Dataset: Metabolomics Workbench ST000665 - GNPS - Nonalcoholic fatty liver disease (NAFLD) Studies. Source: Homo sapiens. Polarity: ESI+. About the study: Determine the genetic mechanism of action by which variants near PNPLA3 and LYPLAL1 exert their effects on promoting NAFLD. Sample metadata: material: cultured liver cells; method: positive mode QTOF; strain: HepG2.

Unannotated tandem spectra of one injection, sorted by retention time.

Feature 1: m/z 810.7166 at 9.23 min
big peaks, >30%: 184.073; 537.450; 810.706
mid-size peaks, 10-30%: 523.469; 551.503; 565.484; 627.534; 751.521
small peaks, <10%: 465.393; 605.550

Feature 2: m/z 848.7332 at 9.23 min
big peaks, >30%: 848.724
mid-size peaks, 10-30%: 549.450; 575.501; 577.479
small peaks, <10%: 184.074; 563.471; 563.502; 603.531; 813.695; 831.706

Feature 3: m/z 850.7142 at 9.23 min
big peaks, >30%: 551.445; 575.502; 577.516; 815.709
mid-size peaks, 10-30%: 549.485; 559.469; 563.502; 579.477; 603.533; 833.703

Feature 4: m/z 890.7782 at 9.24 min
big peaks, >30%: 573.487; 575.501; 601.516; 855.741; 890.774
mid-size peaks, 10-30%: 603.533
small peaks, <10%: 577.515; 591.496; 837.734; 873.751

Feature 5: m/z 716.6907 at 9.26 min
big peaks, >30%: 59.063; 716.690
mid-size peaks, 10-30%: 640.623
small peaks, <10%: 281.283; 360.350; 522.592; 575.505; 601.521; 699.626

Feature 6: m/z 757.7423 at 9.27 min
big peaks, >30%: 100.113; 757.744
small peaks, <10%: 83.087; 337.240; 338.243; 389.231; 458.335; 604.539; 675.582; 697.586

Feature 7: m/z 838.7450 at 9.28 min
big peaks, >30%: 549.486; 551.501; 565.479; 838.738
mid-size peaks, 10-30%: 547.470; 563.499; 577.515; 778.588; 821.706
small peaks, <10%: 803.708

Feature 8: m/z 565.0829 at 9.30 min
big peaks, >30%: 371.055
mid-size peaks, 10-30%: 195.036; 329.006
small peaks, <10%: 116.968; 268.950; 310.996; 353.046; 565.086

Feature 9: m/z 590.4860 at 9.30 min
big peaks, >30%: 195.036; 237.083; 354.409; 590.495
small peaks, <10%: 116.968

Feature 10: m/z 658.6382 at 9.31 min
big peaks, >30%: 640.625
mid-size peaks, 10-30%: 360.351; 658.643

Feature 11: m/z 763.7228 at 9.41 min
big peaks, >30%: 464.380; 491.408; 492.413; 494.427; 519.441; 520.440; 548.475; 576.508
mid-size peaks, 10-30%: 463.378; 466.396

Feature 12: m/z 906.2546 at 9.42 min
big peaks, >30%: 906.256
mid-size peaks, 10-30%: 355.071; 429.089
small peaks, <10%: 221.085; 281.052; 341.017; 589.513; 603.532; 870.764; 871.766

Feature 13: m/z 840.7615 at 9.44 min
big peaks, >30%: 549.486; 551.502; 840.757
mid-size peaks, 10-30%: 823.734
small peaks, <10%: 313.274; 521.455; 553.508; 566.482; 567.489; 805.726

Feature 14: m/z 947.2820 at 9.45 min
big peaks, >30%: 947.281
small peaks, <10%: 59.063; 100.113; 603.525; 604.536; 753.626; 895.724; 895.753; 896.781; 911.807

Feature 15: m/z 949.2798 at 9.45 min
big peaks, >30%: 949.279
mid-size peaks, 10-30%: 100.114
small peaks, <10%: 59.063; 83.091; 217.022; 577.530; 755.587; 755.615; 867.680; 913.876

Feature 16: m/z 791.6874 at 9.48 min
big peaks, >30%: 774.731; 791.681
mid-size peaks, 10-30%: 522.524; 674.679
small peaks, <10%: 59.063; 184.073; 606.544; 692.675; 756.726; 773.747

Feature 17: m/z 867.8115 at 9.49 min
big peaks, >30%: 550.490; 577.517; 578.520
mid-size peaks, 10-30%: 549.486; 575.501; 576.505; 832.743; 850.755
small peaks, <10%: 552.505; 594.509

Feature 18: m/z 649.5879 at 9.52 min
big peaks, >30%: 369.352; 631.619; 631.675
mid-size peaks, 10-30%: 259.060; 265.277; 279.193; 282.283; 367.325; 591.628; 613.628

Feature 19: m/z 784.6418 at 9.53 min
big peaks, >30%: 184.074; 457.330; 631.559
mid-size peaks, 10-30%: 485.362
small peaks, <10%: 119.050; 383.333; 439.418; 643.572; 725.492; 782.072

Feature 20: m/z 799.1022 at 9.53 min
big peaks, >30%: 217.018; 411.045; 605.072
mid-size peaks, 10-30%: 799.097
small peaks, <10%: 393.035; 544.506; 587.062

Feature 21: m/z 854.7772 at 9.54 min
big peaks, >30%: 549.486; 563.500; 565.516
mid-size peaks, 10-30%: 59.063; 551.504; 579.521; 580.499; 581.505; 819.740; 837.745

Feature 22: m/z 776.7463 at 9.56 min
big peaks, >30%: 522.523; 758.737; 776.739
mid-size peaks, 10-30%: 505.424; 507.439; 540.535
small peaks, <10%: 284.294; 494.492; 533.455; 547.471

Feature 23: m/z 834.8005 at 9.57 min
big peaks, >30%: 834.795
mid-size peaks, 10-30%: 535.490; 547.466; 549.488; 575.501; 817.744
small peaks, <10%: 59.063; 88.077; 534.485; 603.535

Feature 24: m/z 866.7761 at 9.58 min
big peaks, >30%: 549.487; 577.518; 579.531; 866.769
mid-size peaks, 10-30%: 565.481; 566.486; 567.489; 575.502; 593.508; 849.745

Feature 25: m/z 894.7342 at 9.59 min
big peaks, >30%: 577.516; 603.532; 859.768
mid-size peaks, 10-30%: 575.502; 605.544; 877.778
small peaks, <10%: 576.505; 579.524; 595.518; 604.536

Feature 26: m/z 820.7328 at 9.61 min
big peaks, >30%: 803.765; 820.726
mid-size peaks, 10-30%: 523.527; 785.755
small peaks, <10%: 100.113; 521.508; 522.524; 539.517; 540.530; 541.535

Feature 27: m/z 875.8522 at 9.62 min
big peaks, >30%: 195.036; 758.736; 776.742
mid-size peaks, 10-30%: 184.073; 522.522
small peaks, <10%: 59.063; 264.271; 502.498; 540.537; 858.726

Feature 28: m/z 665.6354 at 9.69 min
big peaks, >30%: 339.288; 369.352; 383.328; 480.553; 592.637; 647.632; 647.688; 665.636
mid-size peaks, 10-30%: 296.329; 630.547

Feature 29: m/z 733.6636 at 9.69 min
big peaks, >30%: 184.073; 369.354; 715.710
mid-size peaks, 10-30%: 185.076; 339.289; 370.353; 451.415; 697.705; 715.663
small peaks, <10%: 347.260

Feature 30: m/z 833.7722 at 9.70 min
big peaks, >30%: 534.486; 816.755
small peaks, <10%: 59.064; 100.114; 184.073; 532.473; 536.510; 560.503; 562.520; 798.766
